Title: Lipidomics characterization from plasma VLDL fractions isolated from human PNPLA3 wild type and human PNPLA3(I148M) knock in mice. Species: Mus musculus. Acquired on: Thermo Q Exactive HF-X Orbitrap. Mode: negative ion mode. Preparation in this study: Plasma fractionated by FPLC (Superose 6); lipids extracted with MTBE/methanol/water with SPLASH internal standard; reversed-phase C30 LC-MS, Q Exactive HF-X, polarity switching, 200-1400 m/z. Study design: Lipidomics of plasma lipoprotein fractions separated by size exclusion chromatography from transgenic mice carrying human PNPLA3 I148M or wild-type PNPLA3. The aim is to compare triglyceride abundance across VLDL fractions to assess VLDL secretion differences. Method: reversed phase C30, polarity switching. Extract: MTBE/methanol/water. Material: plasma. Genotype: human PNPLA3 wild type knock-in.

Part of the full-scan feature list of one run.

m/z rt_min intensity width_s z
429.1355 14.44 6.6e4 15 -
716.5249 14.45 1.5e5 8 -
882.6150 14.45 1.1e5 16 -
815.6051 14.45 7.1e4 9 -
858.6091 14.47 2.2e5 18 -
329.1583 14.47 9.4e4 48 -
649.5142 14.47 7.7e4 12 -
257.1252 14.47 7.6e4 31 -
384.9358 14.48 1.7e5 8 -
1017.8386 14.48 1.4e5 7 -
358.8993 14.48 1.1e5 16 -
1019.8400 14.48 8.1e4 6 -
573.8917 14.48 7.6e4 23 -
238.0078 14.48 6.8e4 6 -
666.5103 14.48 6.7e4 5 -
853.6452 14.50 1.4e5 7 -
396.8915 14.50 1.3e5 7 -
249.9638 14.50 1.2e5 6 -
280.9399 14.50 1.1e5 7 -
250.1599 14.50 9.6e4 124 -
231.0483 14.50 7.5e4 8 -
413.0904 14.50 7.3e4 8 -
325.1842 14.50 7.1e4 13 -
304.9143 14.50 7.1e4 10 -
844.9485 14.51 1.1e5 54 -
411.1617 14.51 7.9e4 10 -
638.8130 14.51 7.5e4 26 -
235.9192 14.51 7.2e4 10 -
236.9296 14.53 1.4e5 8 -
245.9888 14.53 8.7e4 5 -
742.5404 14.53 7.9e4 10 -
425.4004 14.56 1.3e5 25 -
507.9005 14.56 8.8e4 9 -
273.1204 14.56 6.9e4 16 -
1075.8847 14.57 1.2e5 7 1
532.9317 14.57 9.2e4 12 -
303.9140 14.57 9.0e4 13 -
642.8075 14.57 8.7e4 59 -
485.1621 14.57 8.4e4 48 -
343.1740 14.57 7.0e4 17 -
472.9363 14.59 2.2e5 13 -
770.5702 14.59 2.0e5 10 1
709.6475 14.59 1.3e5 21 -
1028.5378 14.59 1.3e5 9 -
470.9130 14.59 1.0e5 39 -
434.9808 14.59 8.6e4 4 -
508.8692 14.59 8.5e4 48 -
262.1235 14.59 7.2e4 17 -
701.5851 14.59 6.9e4 10 -
888.5510 14.59 6.7e4 11 -
820.5644 14.60 3.0e5 9 1
550.8801 14.60 2.5e5 40 -
913.6048 14.60 2.3e5 11 1
207.6542 14.60 2.2e5 11 2
688.9585 14.60 1.9e5 31 -
207.8988 14.60 1.9e5 11 -
960.5512 14.60 1.8e5 12 -
466.9449 14.60 1.4e5 29 -
830.1575 14.60 1.2e5 11 3
472.9111 14.60 9.3e4 18 -
831.1591 14.60 6.9e4 6 -
244.1136 14.61 2.7e5 50 -
357.1527 14.61 1.3e5 26 -
301.1151 14.61 1.2e5 19 -
207.9049 14.61 1.2e5 12 -
548.8830 14.61 1.2e5 33 -
566.8925 14.61 1.1e5 11 -
572.8223 14.61 1.1e5 10 -
494.8528 14.61 9.5e4 49 -
534.8671 14.61 9.3e4 14 -
944.5741 14.61 8.9e4 13 -
503.9077 14.61 8.5e4 8 -
863.5676 14.61 7.9e4 5 -
327.0930 14.61 6.9e4 5 -
480.9608 14.63 1.0e5 50 -
981.5926 14.63 9.8e4 13 -
530.9345 14.63 9.2e4 14 -
495.4792 14.63 8.2e4 24 -
519.9194 14.63 7.8e4 26 -
556.8712 14.64 1.4e5 12 -
586.8380 14.64 1.4e5 10 -
460.8919 14.64 1.1e5 41 -
794.6334 14.64 1.0e5 48 -
1102.5416 14.64 9.3e4 10 -
219.0983 14.64 7.2e4 32 -
514.9218 14.66 1.6e5 28 -
427.9715 14.66 1.4e5 54 -
961.5543 14.66 9.8e4 10 -
471.9429 14.66 8.7e4 14 -
385.1346 14.66 8.7e4 18 -
803.5635 14.66 7.0e4 6 -
375.1522 14.66 6.9e4 14 -
1034.5548 14.67 1.6e5 11 1
527.4670 14.67 1.5e5 11 -
834.5287 14.67 1.2e5 7 -
772.9589 14.67 1.2e5 49 -
315.0819 14.67 8.7e4 13 -
245.9888 14.67 7.6e4 16 -
357.0775 14.67 7.4e4 7 -
571.8940 14.67 7.2e4 6 -
